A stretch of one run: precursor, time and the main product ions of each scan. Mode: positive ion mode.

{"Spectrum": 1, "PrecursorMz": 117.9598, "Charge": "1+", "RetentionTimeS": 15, "peak_list": [[58.066, 9659], [59.074, 9999]]}

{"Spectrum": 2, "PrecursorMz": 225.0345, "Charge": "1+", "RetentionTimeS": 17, "peak_list": [[62.983, 837], [84.081, 274], [96.922, 2262], [98.920, 2663], [104.993, 9999], [116.993, 1899], [135.003, 963], [137.069, 395], [138.053, 585], [164.920, 803], [164.931, 1108], [165.014, 362], [180.075, 314], [207.122, 638]]}

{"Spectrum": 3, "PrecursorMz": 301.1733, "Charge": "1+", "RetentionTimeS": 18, "peak_list": [[74.097, 1106], [80.949, 851], [96.922, 2153], [114.894, 202], [125.021, 2189], [140.069, 9999], [162.051, 229], [164.920, 1140], [164.931, 244], [184.095, 4145], [184.980, 1239], [186.913, 685], [232.912, 205], [242.938, 767], [254.900, 329]]}

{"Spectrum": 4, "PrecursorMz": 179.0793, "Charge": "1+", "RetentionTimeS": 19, "peak_list": [[62.983, 2079], [116.062, 273], [118.972, 509], [120.988, 243], [125.016, 386], [132.988, 221], [137.069, 1104], [141.070, 238], [142.078, 824], [147.026, 222], [148.935, 9999], [151.031, 247], [161.052, 224], [179.079, 6763]]}

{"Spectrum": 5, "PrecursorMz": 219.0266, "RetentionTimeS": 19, "peak_list": [[80.949, 250], [82.946, 9999], [90.977, 2553], [159.051, 437], [177.062, 324]]}

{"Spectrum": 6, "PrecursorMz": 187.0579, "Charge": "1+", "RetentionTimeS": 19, "peak_list": [[62.983, 271], [64.037, 91], [69.080, 102], [70.066, 123], [70.925, 215], [70.929, 118], [80.949, 195], [83.022, 514], [124.050, 137], [128.029, 226], [187.058, 9999]]}

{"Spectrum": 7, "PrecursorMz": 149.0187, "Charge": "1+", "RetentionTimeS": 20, "peak_list": [[62.983, 7973], [70.919, 917], [80.949, 9999], [149.019, 3401]]}

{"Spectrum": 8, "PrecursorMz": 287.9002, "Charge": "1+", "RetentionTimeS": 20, "peak_list": [[80.949, 438], [82.946, 416], [134.019, 732], [135.003, 1273], [160.035, 472], [162.014, 344], [162.051, 4870], [169.986, 9999], [171.981, 547], [176.042, 1594], [176.066, 6537], [220.068, 554]]}

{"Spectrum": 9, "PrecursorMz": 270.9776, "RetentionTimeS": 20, "peak_list": [[62.983, 218], [74.097, 246], [80.949, 1233], [82.946, 315], [90.977, 363], [96.922, 1163], [104.993, 3798], [116.993, 616], [135.003, 9999], [140.069, 1877], [165.014, 795], [203.053, 787], [225.035, 558], [234.982, 268]]}

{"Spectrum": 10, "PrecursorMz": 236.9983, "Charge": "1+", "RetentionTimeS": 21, "peak_list": [[62.983, 2401], [80.949, 306], [103.014, 2015], [131.008, 462], [132.988, 9999], [146.060, 1178], [147.003, 1011], [148.935, 848], [156.987, 476], [162.113, 457], [174.999, 315], [177.025, 481], [177.062, 379], [178.946, 3952], [190.993, 234], [200.975, 387], [218.988, 482], [236.998, 6440]]}

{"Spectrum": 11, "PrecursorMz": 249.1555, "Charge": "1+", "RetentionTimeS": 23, "peak_list": [[80.949, 1442], [90.056, 202], [118.087, 9999], [129.004, 203], [132.077, 558], [147.014, 232], [173.030, 225], [189.025, 251], [191.041, 4072], [191.077, 1997]]}

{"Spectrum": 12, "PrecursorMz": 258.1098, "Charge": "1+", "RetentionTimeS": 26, "peak_list": [[60.082, 654], [86.097, 1629], [98.985, 225], [104.108, 9999], [112.051, 226], [125.000, 2191], [184.074, 1000], [258.110, 2949]]}

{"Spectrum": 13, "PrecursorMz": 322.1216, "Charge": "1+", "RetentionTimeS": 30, "peak_list": [[60.082, 1731], [67.042, 6142], [69.999, 345], [80.949, 1005], [82.946, 545], [98.006, 432], [125.017, 9706], [126.025, 568], [134.019, 312], [134.061, 452], [204.056, 337], [210.050, 705], [219.037, 293], [219.059, 8393], [235.054, 273], [264.082, 1927], [278.132, 9999], [322.122, 857]]}

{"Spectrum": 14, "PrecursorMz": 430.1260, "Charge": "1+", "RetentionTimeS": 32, "peak_list": [[67.055, 357], [80.948, 1218], [85.029, 447], [98.976, 221], [141.010, 7055], [176.066, 301], [177.047, 296], [184.980, 242], [188.084, 386], [195.057, 3325], [210.050, 976], [222.044, 245], [223.030, 299], [223.052, 9999], [223.075, 331], [310.009, 209], [372.107, 205], [430.127, 1149]]}

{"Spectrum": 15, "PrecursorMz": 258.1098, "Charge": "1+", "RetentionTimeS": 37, "peak_list": [[60.082, 762], [69.993, 398], [86.097, 1761], [98.985, 331], [103.055, 257], [104.108, 9999], [120.081, 1689], [125.000, 2259], [153.028, 292], [184.074, 1036], [194.011, 263], [195.040, 247], [258.111, 3447]]}

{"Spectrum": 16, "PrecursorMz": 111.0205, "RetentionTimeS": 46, "peak_list": [[55.055, 455], [56.966, 736], [60.045, 290], [67.055, 206], [68.050, 295], [77.013, 571], [79.000, 312], [82.053, 347], [83.050, 496], [83.061, 624], [88.005, 9999], [93.070, 300], [94.029, 263], [97.010, 6738], [106.015, 407]]}

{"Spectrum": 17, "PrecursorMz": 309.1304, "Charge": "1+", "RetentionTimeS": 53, "peak_list": [[71.066, 936], [81.071, 591], [84.082, 1087], [85.919, 477], [92.027, 581], [130.050, 654], [134.153, 705], [187.918, 574], [208.007, 521], [252.944, 1105], [273.107, 628], [309.131, 9999]]}

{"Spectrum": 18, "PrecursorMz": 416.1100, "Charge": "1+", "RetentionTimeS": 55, "peak_list": [[52.047, 341], [67.055, 484], [85.029, 662], [90.038, 547], [92.034, 861], [141.010, 7953], [177.048, 843], [179.026, 414], [195.058, 2910], [202.203, 345], [205.042, 696], [223.052, 9999], [237.106, 660], [238.065, 335], [238.108, 1094], [239.100, 2311], [240.104, 4160]]}

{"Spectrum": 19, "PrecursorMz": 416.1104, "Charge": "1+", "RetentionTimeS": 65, "peak_list": [[85.029, 539], [92.034, 456], [130.066, 445], [141.010, 8363], [177.047, 455], [181.006, 305], [188.084, 359], [195.057, 3318], [205.043, 835], [223.052, 9999], [223.075, 308], [237.105, 492], [238.109, 753], [239.103, 914], [240.083, 374], [240.105, 1793], [302.157, 304], [416.105, 659]]}

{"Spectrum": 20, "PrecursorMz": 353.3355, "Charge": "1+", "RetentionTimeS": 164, "peak_list": [[57.071, 204], [85.029, 9999], [153.158, 242], [285.206, 495], [353.336, 5283]]}

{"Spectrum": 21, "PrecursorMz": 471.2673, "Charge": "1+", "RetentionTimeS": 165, "peak_list": [[69.071, 264], [90.038, 554], [94.042, 191], [130.032, 370], [205.080, 566], [220.103, 328], [221.111, 3606], [245.111, 2912], [259.126, 181], [260.098, 270], [261.106, 615], [275.122, 283], [276.129, 405], [303.116, 200], [331.147, 568], [343.148, 1717], [360.150, 754], [471.268, 9999]]}

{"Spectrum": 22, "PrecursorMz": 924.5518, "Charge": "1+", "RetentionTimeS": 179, "peak_list": [[71.074, 501], [86.097, 4814], [90.038, 568], [95.086, 238], [98.985, 335], [104.108, 384], [125.000, 2335], [184.074, 9999], [205.080, 221], [221.111, 3254], [429.221, 690], [447.232, 380], [704.448, 2502], [741.487, 4170], [865.479, 3764], [924.553, 565]]}

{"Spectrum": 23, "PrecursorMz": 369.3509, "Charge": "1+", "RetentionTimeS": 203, "peak_list": [[67.055, 1719], [69.071, 1643], [81.071, 3413], [83.086, 1483], [93.070, 1553], [95.086, 3706], [105.070, 1744], [107.086, 1473], [109.102, 2722], [119.086, 1659], [121.102, 1127], [133.102, 1429], [135.117, 2170], [147.117, 3869], [149.133, 1262], [161.133, 3208], [175.149, 1164], [369.351, 9999]]}

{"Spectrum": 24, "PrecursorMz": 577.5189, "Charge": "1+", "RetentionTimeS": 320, "peak_list": [[55.055, 2409], [57.071, 3723], [67.055, 2441], [69.071, 2925], [71.086, 1905], [81.070, 2688], [83.086, 2359], [93.070, 971], [95.086, 3994], [97.101, 929], [109.102, 1334], [121.102, 686], [123.117, 761], [132.160, 598], [141.892, 644], [265.253, 840], [393.730, 640], [577.518, 9999]]}

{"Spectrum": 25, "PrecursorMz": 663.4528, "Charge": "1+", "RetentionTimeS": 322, "peak_list": [[55.030, 264], [57.071, 4565], [91.055, 473], [105.071, 377], [147.117, 586], [153.070, 229], [233.036, 381], [251.048, 1490], [307.110, 241], [327.078, 9999], [383.141, 6982], [439.204, 8061], [495.267, 5595], [495.338, 278], [551.330, 6269], [551.417, 255], [607.393, 5605], [663.453, 1741]]}

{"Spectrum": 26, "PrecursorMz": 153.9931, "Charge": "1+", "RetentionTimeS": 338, "peak_list": [[71.941, 1072], [80.996, 672], [89.003, 3667], [90.001, 8310], [92.006, 657], [98.008, 1726], [99.007, 3759], [101.012, 4721], [102.011, 482], [110.017, 826], [112.018, 3503], [112.967, 868], [113.017, 9999], [117.960, 1767], [119.957, 2595], [135.970, 685], [137.968, 1152], [142.973, 580]]}

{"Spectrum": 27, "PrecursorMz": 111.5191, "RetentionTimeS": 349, "peak_list": [[57.935, 317], [79.000, 456], [79.998, 228], [88.005, 9999], [89.003, 5649], [97.010, 5541], [98.008, 2856], [100.013, 321], [106.015, 366], [107.013, 328]]}

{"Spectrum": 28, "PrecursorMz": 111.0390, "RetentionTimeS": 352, "peak_list": [[79.000, 428], [88.005, 9999], [97.010, 5859], [106.015, 320]]}

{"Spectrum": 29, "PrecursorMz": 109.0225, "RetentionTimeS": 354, "peak_list": [[65.993, 281], [67.055, 862], [70.942, 384], [71.941, 623], [74.998, 1553], [77.002, 1248], [81.071, 403], [84.004, 472], [86.007, 9999], [88.953, 289], [89.009, 698], [95.012, 1139], [98.014, 4863], [109.023, 1278]]}

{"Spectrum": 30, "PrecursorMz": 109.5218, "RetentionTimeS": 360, "peak_list": [[72.938, 341], [77.999, 1233], [86.007, 253], [87.005, 9999], [96.010, 1274]]}

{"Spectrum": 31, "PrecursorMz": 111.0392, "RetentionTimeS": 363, "peak_list": [[56.966, 345], [60.045, 218], [78.999, 531], [87.005, 1173], [88.005, 9999], [97.010, 5400], [99.014, 383], [106.015, 388]]}

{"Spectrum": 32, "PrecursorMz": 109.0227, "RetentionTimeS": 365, "peak_list": [[70.943, 343], [74.998, 312], [77.002, 1233], [86.007, 9999], [88.953, 214], [95.012, 1255], [98.014, 493], [109.023, 327]]}

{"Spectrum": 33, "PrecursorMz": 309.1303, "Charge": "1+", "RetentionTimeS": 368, "peak_list": [[50.048, 252], [59.931, 1620], [72.938, 270], [84.960, 823], [90.948, 330], [113.964, 611], [141.958, 496], [159.969, 648], [199.871, 388], [201.888, 572], [219.896, 364], [257.876, 1977], [280.893, 621], [285.870, 1211], [309.131, 9999]]}

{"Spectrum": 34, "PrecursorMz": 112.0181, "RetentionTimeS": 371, "peak_list": [[70.943, 639], [70.959, 202], [77.013, 285], [79.997, 301], [88.005, 687], [89.003, 9999], [97.010, 334], [98.008, 6069], [107.013, 280], [112.018, 390]]}

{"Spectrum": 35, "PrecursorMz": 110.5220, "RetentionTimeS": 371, "peak_list": [[72.938, 560], [77.999, 1226], [87.005, 9999], [88.005, 1670], [90.948, 303], [96.010, 1151], [97.010, 873], [99.014, 254]]}

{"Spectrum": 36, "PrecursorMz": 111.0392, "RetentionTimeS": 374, "peak_list": [[56.966, 586], [57.936, 211], [60.045, 365], [77.999, 221], [78.999, 388], [79.019, 265], [87.005, 1504], [88.005, 9999], [97.010, 5805], [99.014, 289], [106.015, 276]]}

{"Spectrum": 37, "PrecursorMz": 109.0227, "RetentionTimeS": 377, "peak_list": [[70.942, 287], [74.998, 429], [77.002, 1194], [86.007, 9999], [88.953, 214], [95.012, 1189], [98.014, 583]]}

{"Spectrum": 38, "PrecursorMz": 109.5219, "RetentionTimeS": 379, "peak_list": [[72.938, 305], [77.999, 1143], [86.007, 352], [87.005, 9999], [96.010, 1185]]}

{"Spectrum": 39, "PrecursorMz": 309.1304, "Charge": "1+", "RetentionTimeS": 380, "peak_list": [[56.966, 348], [57.051, 343], [59.931, 2246], [70.965, 311], [84.960, 1670], [113.964, 1072], [131.975, 410], [184.885, 353], [193.168, 446], [199.872, 940], [201.887, 605], [219.898, 936], [257.877, 3032], [280.893, 735], [285.871, 2181], [309.131, 9999]]}

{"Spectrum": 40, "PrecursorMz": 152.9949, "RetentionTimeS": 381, "peak_list": [[55.055, 227], [67.055, 203], [70.943, 7904], [70.959, 1286], [79.055, 319], [83.050, 937], [88.953, 1986], [89.003, 280], [93.071, 340], [111.969, 9999], [129.979, 2790], [152.995, 516]]}

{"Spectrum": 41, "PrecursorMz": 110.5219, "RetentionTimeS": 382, "peak_list": [[72.938, 501], [77.999, 1216], [87.005, 9999], [88.005, 2007], [90.948, 281], [96.010, 998], [97.010, 1110], [99.014, 215]]}

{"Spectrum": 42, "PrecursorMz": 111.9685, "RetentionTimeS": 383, "peak_list": [[70.943, 1573], [70.959, 257], [77.014, 313], [79.997, 311], [88.005, 764], [88.953, 511], [89.003, 9999], [97.010, 551], [98.008, 5737], [101.012, 210], [107.013, 395], [111.969, 278]]}

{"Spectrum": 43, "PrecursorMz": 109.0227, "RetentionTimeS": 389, "peak_list": [[67.055, 281], [70.942, 296], [71.941, 309], [74.998, 640], [77.002, 1178], [86.007, 9999], [88.953, 279], [95.012, 1297], [98.014, 411]]}

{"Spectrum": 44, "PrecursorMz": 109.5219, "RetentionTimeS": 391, "peak_list": [[72.938, 370], [77.999, 1128], [86.007, 268], [87.005, 9999], [90.948, 207], [96.010, 1250]]}

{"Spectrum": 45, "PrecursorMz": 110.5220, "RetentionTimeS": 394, "peak_list": [[72.938, 413], [77.999, 1128], [87.005, 9999], [88.005, 2539], [90.948, 291], [96.010, 1133], [97.010, 1341]]}

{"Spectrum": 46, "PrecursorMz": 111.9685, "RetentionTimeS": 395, "peak_list": [[70.943, 2759], [77.014, 260], [79.997, 356], [84.081, 235], [88.005, 826], [88.953, 909], [89.003, 9999], [97.010, 484], [98.008, 6225], [107.013, 471], [111.969, 421]]}

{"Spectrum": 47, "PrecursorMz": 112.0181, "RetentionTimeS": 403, "peak_list": [[70.943, 3820], [79.997, 376], [84.081, 291], [88.005, 617], [88.953, 1609], [89.003, 9999], [97.010, 465], [98.008, 6171], [107.013, 447]]}

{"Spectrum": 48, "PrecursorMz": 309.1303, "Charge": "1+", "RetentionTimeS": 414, "peak_list": [[55.935, 460], [59.931, 1012], [95.086, 696], [97.102, 402], [113.964, 1276], [131.976, 418], [141.959, 863], [186.168, 404], [199.872, 627], [208.886, 610], [226.893, 549], [237.885, 448], [254.890, 523], [257.877, 1060], [276.879, 420], [285.871, 1153], [309.131, 9999]]}

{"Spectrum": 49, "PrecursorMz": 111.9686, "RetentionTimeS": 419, "peak_list": [[56.050, 290], [56.966, 277], [68.050, 266], [70.066, 202], [70.943, 5258], [77.013, 230], [79.997, 292], [84.045, 222], [84.082, 594], [88.005, 942], [88.953, 2043], [89.003, 9999], [95.025, 313], [97.010, 410], [98.008, 6733], [106.963, 256], [107.013, 313], [111.969, 718]]}

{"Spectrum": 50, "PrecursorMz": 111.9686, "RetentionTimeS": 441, "peak_list": [[56.050, 291], [56.966, 322], [68.050, 369], [70.066, 283], [70.943, 3635], [77.014, 355], [79.997, 442], [84.045, 309], [84.081, 636], [88.005, 871], [88.953, 1871], [89.003, 9999], [95.024, 328], [97.010, 594], [98.008, 7294], [106.964, 293], [107.013, 428], [111.969, 535]]}

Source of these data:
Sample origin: Mus musculus
Acquired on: Q Exactive Plus
Study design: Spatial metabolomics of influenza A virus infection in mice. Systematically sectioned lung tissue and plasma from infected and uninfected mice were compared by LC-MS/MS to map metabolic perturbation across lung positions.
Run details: extract: methanol-water then dichloromethane-methanol; method: C8 reverse phase, positive polarity, ddMS2, Q Exactive Plus; material: plasma; latitude and longitude as deposited: 35.19 N, 97.44 W; health: influenza; treatment: influenza A virus infection
Data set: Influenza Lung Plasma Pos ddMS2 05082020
